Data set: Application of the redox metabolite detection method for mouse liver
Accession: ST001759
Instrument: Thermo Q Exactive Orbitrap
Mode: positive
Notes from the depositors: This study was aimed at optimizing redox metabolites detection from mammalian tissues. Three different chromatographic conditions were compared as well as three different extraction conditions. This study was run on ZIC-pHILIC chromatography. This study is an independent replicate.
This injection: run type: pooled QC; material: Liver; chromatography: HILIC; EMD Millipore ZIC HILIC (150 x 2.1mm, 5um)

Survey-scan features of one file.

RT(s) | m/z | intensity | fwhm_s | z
871 | 226.097 | 2.7e4 | 106 | -
871 | 535.264 | 2.4e4 | 42 | -
873 | 197.154 | 2.3e4 | 17 | -
874 | 139.018 | 1.6e5 | 41 | -
874 | 138.074 | 7.2e4 | 41 | -
874 | 793.598 | 4.9e4 | 18 | -
874 | 465.376 | 2.9e4 | 146 | -
874 | 168.138 | 2.5e4 | 291 | -
874 | 194.175 | 2.4e4 | 56 | -
876 | 933.226 | 8.8e4 | 6 | -
876 | 252.123 | 2.6e4 | 21 | -
876 | 194.154 | 2.3e4 | 14 | -
877 | 239.932 | 2.7e4 | 95 | -
879 | 342.139 | 2.3e5 | 6 | -
879 | 162.112 | 1.8e5 | 6 | -
879 | 204.123 | 1.5e5 | 6 | -
879 | 364.121 | 1.0e5 | 11 | -
879 | 505.069 | 6.9e4 | 9 | -
879 | 208.118 | 4.8e4 | 6 | -
879 | 572.487 | 3.3e4 | 68 | -
879 | 468.389 | 2.7e4 | 6 | -
879 | 222.113 | 2.7e4 | 35 | -
879 | 358.980 | 2.5e4 | 47 | -
879 | 394.352 | 2.5e4 | 33 | -
879 | 220.177 | 2.4e4 | 17 | -
879 | 96.044 | 2.3e4 | 24 | -
879 | 238.180 | 2.3e4 | 54 | -
880 | 157.086 | 2.6e4 | 59 | -
880 | 176.116 | 2.5e4 | 15 | -
882 | 464.143 | 2.9e4 | 77 | -
883 | 238.898 | 2.6e4 | 18 | -
883 | 350.326 | 2.5e4 | 6 | -
883 | 378.900 | 2.4e4 | 33 | -
885 | 448.290 | 3.5e4 | 192 | -
885 | 109.101 | 2.8e4 | 148 | -
886 | 184.124 | 5.3e4 | 26 | -
886 | 204.087 | 3.2e4 | 140 | -
886 | 237.169 | 2.5e4 | 17 | -
888 | 435.300 | 3.0e4 | 136 | -
889 | 140.959 | 2.8e4 | 106 | -
891 | 218.895 | 3.0e4 | 201 | -
892 | 342.139 | 1.3e5 | 6 | -
892 | 162.929 | 1.0e5 | 412 | -
892 | 202.069 | 8.4e4 | 56 | -
892 | 208.118 | 4.5e4 | 14 | -
892 | 173.154 | 2.7e4 | 139 | -
892 | 160.133 | 2.7e4 | 11 | -
892 | 317.149 | 2.4e4 | 17 | -
894 | 238.898 | 3.5e4 | 26 | -
894 | 350.326 | 2.8e4 | 166 | -
894 | 106.086 | 2.6e4 | 24 | -
894 | 211.952 | 2.5e4 | 15 | -
894 | 260.912 | 2.3e4 | 21 | -
895 | 171.959 | 2.5e4 | 130 | -
897 | 96.957 | 7.3e4 | 409 | -
898 | 424.363 | 2.4e4 | 24 | -
901 | 444.331 | 2.8e4 | 71 | -
901 | 197.154 | 2.5e4 | 18 | -
901 | 468.389 | 2.4e4 | 17 | -
903 | 236.897 | 5.0e4 | 311 | -
903 | 130.933 | 3.5e4 | 283 | -
903 | 251.046 | 2.7e4 | 47 | -
904 | 327.078 | 2.7e4 | 56 | -
904 | 127.112 | 2.6e4 | 53 | -
906 | 256.263 | 3.0e4 | 157 | -
907 | 139.018 | 1.6e5 | 20 | -
907 | 214.180 | 3.8e4 | 169 | -
907 | 116.002 | 2.7e4 | 12 | -
907 | 124.041 | 2.5e4 | 109 | -
907 | 201.087 | 2.4e4 | 21 | -
909 | 244.190 | 2.9e4 | 133 | -
909 | 488.300 | 2.8e4 | 86 | -
909 | 415.211 | 2.7e4 | 38 | -
909 | 126.091 | 2.3e4 | 17 | -
910 | 933.401 | 3.9e4 | 6 | -
910 | 190.050 | 2.9e4 | 103 | -
910 | 108.044 | 2.5e4 | 17 | -
910 | 153.127 | 2.3e4 | 35 | -
912 | 252.163 | 3.9e4 | 18 | -
912 | 159.138 | 2.4e4 | 57 | -
912 | 170.925 | 2.3e4 | 198 | -
915 | 160.181 | 2.6e4 | 27 | -
915 | 137.096 | 2.5e4 | 33 | -
915 | 166.098 | 2.4e4 | 8 | -
916 | 933.580 | 2.7e4 | 14 | -
916 | 252.123 | 2.5e4 | 51 | -
916 | 452.880 | 2.4e4 | 69 | -
916 | 237.169 | 2.3e4 | 65 | -
918 | 154.134 | 2.3e4 | 12 | -
919 | 178.131 | 3.2e4 | 74 | -
921 | 239.102 | 2.6e4 | 69 | -
921 | 197.154 | 2.3e4 | 17 | -
923 | 97.991 | 1.6e5 | 437 | -
923 | 139.018 | 1.5e5 | 11 | -
923 | 189.135 | 9.0e4 | 26 | -
923 | 274.910 | 3.6e4 | 131 | -
923 | 148.025 | 2.6e4 | 112 | -
924 | 342.139 | 1.4e5 | 8 | -
924 | 364.121 | 7.8e4 | 8 | -
924 | 147.076 | 5.1e4 | 14 | -
